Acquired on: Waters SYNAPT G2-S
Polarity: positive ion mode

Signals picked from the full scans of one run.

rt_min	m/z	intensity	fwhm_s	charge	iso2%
15.91	464.250	2.6e2	2	-	-
15.92	167.155	3.2e2	6	-	-
15.92	310.692	2.4e2	5	-	-
15.92	407.257	4.6e2	2	-	-
15.92	589.383	3.5e2	7	-	-
15.92	473.320	3.1e2	2	-	-
15.92	246.069	3.0e2	4	-	-
15.92	566.344	2.7e2	4	-	-
15.93	273.062	3.1e2	3	-	-
15.93	435.242	2.5e2	4	-	-
15.93	474.302	2.4e2	7	-	-
15.96	170.128	2.9e2	3	-	-
15.96	329.714	2.6e2	3	-	-
15.96	226.191	3.8e2	3	-	-
15.96	222.034	3.2e2	5	-	-
15.96	479.278	4.4e2	8	-	-
15.96	544.305	4.0e2	6	-	-
15.96	306.218	2.5e2	3	-	-
15.97	328.706	2.6e2	3	-	-
15.97	519.316	3.2e2	7	-	-
15.97	403.261	2.6e2	2	-	-
15.98	348.193	2.4e2	2	-	-
15.98	374.256	4.0e2	5	-	-
15.98	291.172	3.6e2	2	-	-
15.98	373.259	2.4e2	1	-	-
15.98	248.180	2.6e2	2	-	-
16.00	328.708	3.2e2	2	-	-
16.00	465.266	2.6e2	2	-	-
16.01	532.301	3.2e2	1	-	-
16.01	191.649	2.7e2	8	-	-
16.01	435.240	2.6e2	2	-	-
16.01	569.342	2.5e2	2	-	-
16.01	248.179	2.7e2	2	-	-
16.01	351.214	2.6e2	3	-	-
16.01	249.024	2.5e2	3	-	-
16.02	506.272	2.5e2	2	-	-
16.03	403.261	3.5e2	3	-	-
16.03	473.324	3.1e2	2	-	-
16.03	332.229	4.3e2	3	-	-
16.03	372.757	4.0e2	1	-	-
16.03	395.765	3.2e2	4	-	-
16.04	350.721	4.3e2	4	-	-
16.04	550.307	3.2e2	2	-	-
16.04	531.320	4.9e2	5	-	-
16.05	633.380	4.6e2	1	-	-
16.05	295.194	3.6e2	2	-	-
16.05	332.729	2.6e2	6	2	-
16.06	500.296	4.0e2	1	-	-
16.06	169.120	2.5e2	6	-	-
16.06	389.219	3.1e2	3	-	-
16.06	485.280	2.9e2	4	-	-
16.07	295.222	3.7e2	3	-	-
16.07	474.297	2.8e2	1	-	-
16.07	352.202	2.6e2	2	-	-
16.07	473.826	2.4e2	3	-	-
16.07	532.309	3.9e2	2	-	-
16.07	566.336	3.5e2	4	-	-
16.07	254.164	3.4e2	3	-	-
16.08	323.198	2.6e2	1	-	-
16.09	351.198	4.6e2	3	-	-
16.09	479.272	4.0e2	4	-	-
16.10	433.256	4.4e2	5	1	-
16.10	395.762	4.3e2	2	-	-
16.10	589.383	4.0e2	1	-	-
16.10	475.247	3.1e2	1	-	-
16.10	383.288	2.4e2	3	-	-
16.11	569.336	2.8e2	1	-	-
16.11	403.265	3.0e2	2	-	-
16.11	407.259	2.7e2	5	-	-
16.11	350.716	2.4e2	1	-	-
16.11	153.140	2.5e2	3	-	-
16.12	191.649	2.6e2	3	-	-
16.12	551.323	2.7e2	2	-	-
16.12	473.320	2.5e2	2	-	-
16.12	532.323	2.4e2	3	-	-
16.13	291.171	4.2e2	5	-	-
16.13	318.200	3.8e2	4	-	-
16.13	295.194	3.2e2	5	-	-
16.13	464.251	2.8e2	5	-	-
16.13	473.323	2.6e2	2	-	-
16.14	296.193	4.1e2	1	-	-
16.14	463.249	3.7e2	2	-	-
16.14	517.309	4.5e2	1	-	-
16.14	147.011	3.2e2	1	-	-
16.14	495.355	4.0e2	2	-	-
16.14	479.277	3.9e2	4	-	-
16.15	372.756	4.9e2	1	-	-
16.15	519.324	2.7e2	1	-	-
16.15	549.324	3.2e2	3	-	-
16.15	435.256	3.0e2	4	-	-
16.15	411.224	2.5e2	6	-	-
16.16	588.387	3.7e2	3	-	-
16.16	273.061	3.5e2	5	-	-
16.16	318.197	3.0e2	4	-	-
16.19	296.195	3.2e2	3	-	-
16.19	295.198	4.1e2	3	-	-
16.20	111.093	4.0e2	4	-	-
16.20	545.337	2.5e2	9	-	-
16.20	563.346	2.9e2	7	-	-
16.20	434.243	4.2e2	3	-	-
16.20	373.258	2.7e2	1	-	-
16.21	374.758	2.7e2	2	-	-
16.21	532.320	3.3e2	4	-	-
16.21	549.340	3.1e2	3	-	-
16.21	634.395	4.1e2	4	-	-
16.21	295.194	3.8e2	3	-	-
16.21	500.293	3.6e2	2	-	-
16.21	589.381	3.2e2	2	-	-
16.21	232.991	2.9e2	6	-	-
16.22	350.720	3.5e2	6	-	-
16.22	295.225	2.5e2	1	-	-
16.23	332.227	4.9e2	5	-	-
16.23	489.408	2.6e2	1	-	-
16.23	157.975	2.4e2	2	-	-
16.24	499.300	4.7e2	2	-	-
16.24	318.201	2.5e2	7	-	-
16.24	169.118	3.2e2	3	-	-
16.24	433.260	3.0e2	3	-	-
16.24	296.191	2.9e2	4	-	-
16.24	500.298	2.8e2	2	-	-
16.24	501.283	2.6e2	4	-	-
16.25	249.023	2.8e2	2	-	-
16.26	550.321	4.1e2	3	-	-
16.26	544.303	3.6e2	2	-	-
16.26	284.335	4.0e2	2	-	-
16.26	407.221	3.8e2	4	-	-
16.26	474.299	2.4e2	2	-	-
16.27	374.256	4.9e2	4	-	-
16.27	373.260	2.5e2	1	-	-
16.28	185.166	3.7e2	3	-	-
16.28	434.250	2.4e2	2	-	-
16.28	395.757	4.1e2	1	-	-
16.28	473.327	2.6e2	1	-	-
16.29	328.707	2.7e2	6	-	-
16.29	532.324	2.7e2	1	-	-
16.29	388.253	4.1e2	4	-	-
16.29	170.130	2.6e2	2	-	-
16.29	338.969	3.7e2	4	-	-
16.29	517.309	3.6e2	2	1	-
16.30	532.304	3.9e2	2	-	-
16.30	318.201	3.7e2	1	-	-
16.30	388.756	3.5e2	1	-	-
16.30	191.650	3.3e2	4	-	-
16.30	411.221	3.5e2	1	-	-
16.30	473.825	2.8e2	2	-	-
16.31	296.194	3.6e2	1	-	-
16.31	225.677	2.7e2	2	-	-
16.31	531.318	4.2e2	1	-	-
16.31	295.193	3.9e2	2	-	-
16.31	254.164	2.8e2	1	-	-
16.32	379.271	4.0e2	3	-	-
16.32	383.293	4.1e2	2	-	-
16.32	318.198	3.0e2	2	-	-
16.32	260.165	2.7e2	3	-	-
16.33	589.383	3.6e2	3	-	-
16.33	532.308	2.9e2	4	1	-
16.33	394.313	2.5e2	1	-	-
16.33	284.331	4.5e2	5	-	-
16.33	519.322	3.5e2	4	-	-
16.33	546.321	2.7e2	4	-	-
16.34	565.332	4.8e2	3	1	-
16.34	388.718	4.3e2	4	-	-
16.34	532.325	3.2e2	2	1	-
16.34	466.318	2.5e2	3	-	-
16.34	495.352	2.5e2	6	-	-
16.35	563.348	3.9e2	4	-	-
16.35	264.232	2.7e2	4	-	-
16.35	473.324	4.6e2	6	-	-
16.35	367.272	3.0e2	1	-	-
16.35	381.258	2.9e2	2	-	-
16.35	291.171	2.8e2	2	-	-
16.35	351.216	2.6e2	3	-	-
16.35	591.378	2.4e2	3	-	-
16.37	249.025	2.8e2	3	-	-
16.37	383.294	4.1e2	6	-	-
16.37	434.235	3.8e2	4	-	-
16.37	411.222	2.9e2	1	-	-
16.37	481.332	2.8e2	2	-	-
16.37	374.757	2.6e2	4	-	-
16.38	589.383	3.5e2	3	-	-
16.38	332.730	3.1e2	3	-	-
16.38	500.286	4.4e2	1	-	-
16.39	427.329	2.6e2	5	-	-
16.39	394.306	2.4e2	7	-	-
16.39	532.310	4.2e2	4	-	-
16.39	191.649	2.9e2	5	-	-
16.41	313.125	3.7e2	4	-	-
16.41	500.296	3.1e2	3	-	-
16.41	254.166	2.5e2	3	-	-
16.42	545.336	2.5e2	5	-	-
16.43	396.264	3.2e2	3	-	-
16.43	389.220	2.5e2	1	-	-
16.43	501.286	2.4e2	5	-	-
16.43	295.222	3.9e2	6	-	-
16.45	478.262	4.9e2	3	-	-
16.45	374.756	3.4e2	2	-	-
16.45	507.318	2.4e2	1	-	-
16.45	532.306	3.7e2	1	-	-
16.45	500.302	2.9e2	2	-	-
16.45	225.676	2.7e2	1	-	-
16.45	296.193	2.4e2	2	-	-
16.46	383.291	4.7e2	2	-	-
16.46	550.328	4.5e2	2	-	-
16.46	473.829	3.3e2	1	-	-
16.46	532.301	2.4e2	2	-	-
16.46	452.319	2.4e2	2	-	-
16.47	273.061	4.4e2	2	-	-
16.47	338.969	4.4e2	3	-	-
16.47	317.698	3.3e2	2	-	-
16.47	291.170	2.5e2	2	-	-
16.48	495.356	3.9e2	3	-	-
16.48	519.320	3.7e2	2	-	-
16.48	332.333	2.4e2	1	-	-
16.48	170.131	2.4e2	2	-	-
16.49	481.323	2.6e2	5	-	-
16.49	418.240	3.2e2	2	-	-
16.49	450.822	2.4e2	2	-	-
16.49	532.325	3.3e2	2	-	-
16.49	295.195	3.1e2	1	-	-
16.50	373.255	4.5e2	2	-	-
16.50	563.350	4.3e2	4	-	-
16.50	388.757	2.8e2	1	-	-
16.51	379.276	2.6e2	3	-	-
16.51	254.163	2.7e2	2	-	-
16.51	367.271	2.5e2	5	-	-
16.51	450.817	2.4e2	2	-	-
16.52	383.293	4.8e2	7	-	-
16.52	170.130	2.9e2	3	-	-
16.53	532.305	3.2e2	2	-	-
16.53	248.182	3.2e2	2	-	-
16.54	379.272	2.8e2	2	-	-
16.54	338.966	2.8e2	2	-	-
16.54	473.330	2.5e2	2	-	-
16.54	245.068	2.7e2	1	-	-
16.55	273.061	3.8e2	12	-	-
16.55	396.261	3.3e2	2	-	-
16.55	407.221	2.9e2	2	-	-
16.55	474.326	3.1e2	2	-	-
16.55	260.165	2.4e2	4	-	-
16.55	450.817	3.2e2	1	-	-
16.55	407.225	2.8e2	2	-	-
16.56	409.282	3.0e2	1	-	-
16.56	550.337	2.4e2	4	-	-
16.56	337.231	2.7e2	1	-	-
16.57	373.258	3.0e2	1	-	-
16.57	544.301	3.0e2	3	-	-
16.57	473.825	4.7e2	1	-	-
16.57	545.336	3.6e2	4	-	-
16.57	475.247	2.7e2	3	-	-
16.57	240.987	2.7e2	9	-	-
16.57	564.354	2.5e2	2	-	-
16.58	407.218	3.6e2	3	-	-
16.58	489.409	3.2e2	3	-	-
16.58	295.220	3.7e2	3	-	-
16.58	273.253	2.5e2	3	-	-
16.60	495.357	3.8e2	2	-	-
16.60	546.321	2.9e2	1	-	-
16.61	407.223	3.0e2	1	-	-
16.61	593.292	2.8e2	4	-	-
16.61	506.271	2.9e2	4	-	-
16.62	633.392	2.7e2	6	-	-
16.65	588.385	4.8e2	3	-	-
16.65	124.024	3.7e2	4	-	-
16.65	332.223	3.4e2	3	-	-
16.65	474.321	3.2e2	3	-	-
16.65	500.298	3.4e2	3	-	-
16.66	249.025	3.2e2	5	-	-
16.66	388.720	2.7e2	2	-	-
16.66	294.695	4.8e2	6	2	-
16.66	374.757	3.0e2	5	-	-
16.66	379.270	2.9e2	8	-	-
16.67	396.265	4.4e2	1	-	-
16.68	277.039	4.3e2	1	-	-
16.68	240.988	3.4e2	2	-	-
16.69	294.692	4.0e2	5	-	-
16.70	252.196	3.1e2	2	-	-
16.70	269.224	2.9e2	6	-	-
16.70	410.290	2.4e2	2	-	-
16.71	633.390	2.7e2	2	-	-
16.71	451.322	3.4e2	4	-	-
16.71	588.385	3.2e2	3	-	-
16.71	519.325	2.5e2	5	-	-
16.72	373.257	4.5e2	1	-	-
16.72	396.256	4.1e2	1	-	-
16.72	489.413	4.0e2	2	-	-
16.72	388.755	3.2e2	3	-	-
16.72	564.331	4.1e2	4	-	-
16.72	544.307	4.0e2	2	-	-
16.73	545.343	3.3e2	2	-	-
16.73	124.026	3.2e2	3	-	-
16.73	252.197	2.4e2	4	-	-
16.73	450.817	3.5e2	2	-	-
16.74	479.278	2.4e2	3	-	-
16.74	550.333	3.9e2	6	-	-
16.75	544.301	2.6e2	2	-	-
16.75	199.181	2.5e2	2	-	-
16.75	129.103	2.8e2	5	-	-
16.76	531.320	4.3e2	11	-	-
16.76	374.253	4.1e2	2	-	-
16.76	495.353	3.8e2	3	-	-
16.78	473.318	3.5e2	1	-	-
16.78	545.337	2.8e2	8	-	-
16.78	473.330	3.3e2	2	-	-
16.79	563.351	4.7e2	1	-	-
16.79	296.193	2.4e2	5	-	-
16.80	564.352	2.8e2	2	-	-
16.80	332.729	4.0e2	3	-	-
16.80	379.271	3.6e2	3	-	-
16.81	544.311	2.5e2	2	1	-
16.82	451.321	2.4e2	2	-	-
16.83	295.197	2.9e2	4	-	-
16.83	507.322	2.6e2	3	-	-
16.83	240.208	4.5e2	2	-	-
16.83	407.221	4.4e2	1	-	-
16.83	466.819	3.0e2	1	-	-
16.84	147.011	3.9e2	2	-	-
16.84	167.155	3.1e2	9	-	-
16.84	191.147	2.9e2	1	-	-
16.84	326.245	2.5e2	3	-	-
16.84	262.983	2.8e2	5	-	-
16.85	242.224	3.5e2	4	-	-
16.88	433.260	3.8e2	3	-	-
16.88	175.125	2.5e2	4	-	-
16.88	279.090	2.4e2	3	-	-
16.89	466.319	3.1e2	4	-	-
16.89	254.166	2.4e2	5	-	-
16.89	410.286	2.9e2	4	-	-
16.89	407.221	3.3e2	8	-	-
16.89	633.385	2.8e2	1	-	-
16.89	487.318	2.7e2	1	-	-
16.90	394.274	3.1e2	1	-	-
16.90	499.302	2.9e2	5	-	-
16.90	481.322	2.8e2	2	2	-
16.90	546.321	2.6e2	3	-	-
16.91	545.340	4.5e2	3	-	-
16.91	294.693	4.5e2	1	-	-
16.91	451.346	3.8e2	1	-	-
16.92	295.221	4.0e2	2	-	-
16.92	295.197	2.5e2	2	-	-
16.92	410.293	2.4e2	4	-	-
16.92	564.336	3.5e2	4	-	-
16.92	500.294	3.1e2	2	-	-
16.93	369.286	2.9e2	3	-	-
16.94	395.769	3.1e2	2	-	-
16.94	495.352	2.6e2	3	-	-
16.94	332.731	3.6e2	2	-	-
16.94	277.038	4.2e2	2	-	-
16.95	434.251	2.7e2	3	-	-
16.95	485.282	2.4e2	4	-	-
16.95	473.316	4.5e2	1	-	-
16.95	379.267	4.3e2	6	-	-
16.95	544.306	3.1e2	8	-	-
16.95	374.757	4.9e2	4	-	-
16.95	370.293	3.6e2	1	-	-
16.95	317.198	3.5e2	2	1	-
16.96	500.282	3.9e2	2	-	-
16.96	545.335	3.1e2	1	-	-
16.97	317.201	4.6e2	1	-	-
16.97	564.353	2.8e2	5	-	-
16.97	451.315	2.7e2	1	-	-
16.97	260.166	2.6e2	3	-	-
16.97	170.130	3.6e2	2	-	-
16.97	388.247	3.0e2	2	-	-
16.98	240.987	4.5e2	11	-	-
16.98	296.190	3.2e2	2	-	-
16.98	317.699	2.6e2	3	-	-
16.98	472.285	2.6e2	1	-	-
16.98	550.313	3.1e2	5	-	-
16.99	352.198	3.1e2	1	-	-
16.99	285.336	2.6e2	5	-	-
17.00	407.217	3.4e2	2	-	-
17.00	338.968	4.3e2	4	-	-
17.00	295.217	4.2e2	2	-	-
17.00	550.330	4.0e2	2	-	-
17.00	545.336	3.0e2	4	-	-
17.00	531.323	2.9e2	2	-	-
17.01	382.298	2.8e2	2	-	-
17.01	564.334	4.0e2	4	-	-
17.01	317.202	2.8e2	10	-	-
17.01	431.297	4.4e2	1	-	-
17.01	499.302	3.0e2	2	-	-
17.01	495.355	2.9e2	1	-	-
17.01	285.333	2.5e2	3	-	-
17.02	295.225	3.1e2	9	-	-
17.03	212.202	3.4e2	3	-	-
17.04	396.261	4.8e2	18	-	-
17.04	481.322	4.7e2	10	-	-
17.04	519.323	4.4e2	5	-	-
17.04	339.179	3.1e2	8	-	-
17.04	789.512	2.8e2	13	-	-
17.06	319.085	4.0e2	11	-	-
17.06	485.286	3.8e2	5	-	-
17.06	159.118	3.4e2	8	-	-
17.06	452.822	2.9e2	10	-	-
17.06	510.282	2.8e2	5	-	-
17.06	586.265	2.7e2	8	-	-
17.11	183.118	4.2e2	7	-	-
17.11	152.062	4.1e2	7	-	-
17.11	155.086	3.4e2	9	-	-
17.11	141.070	3.3e2	7	-	-
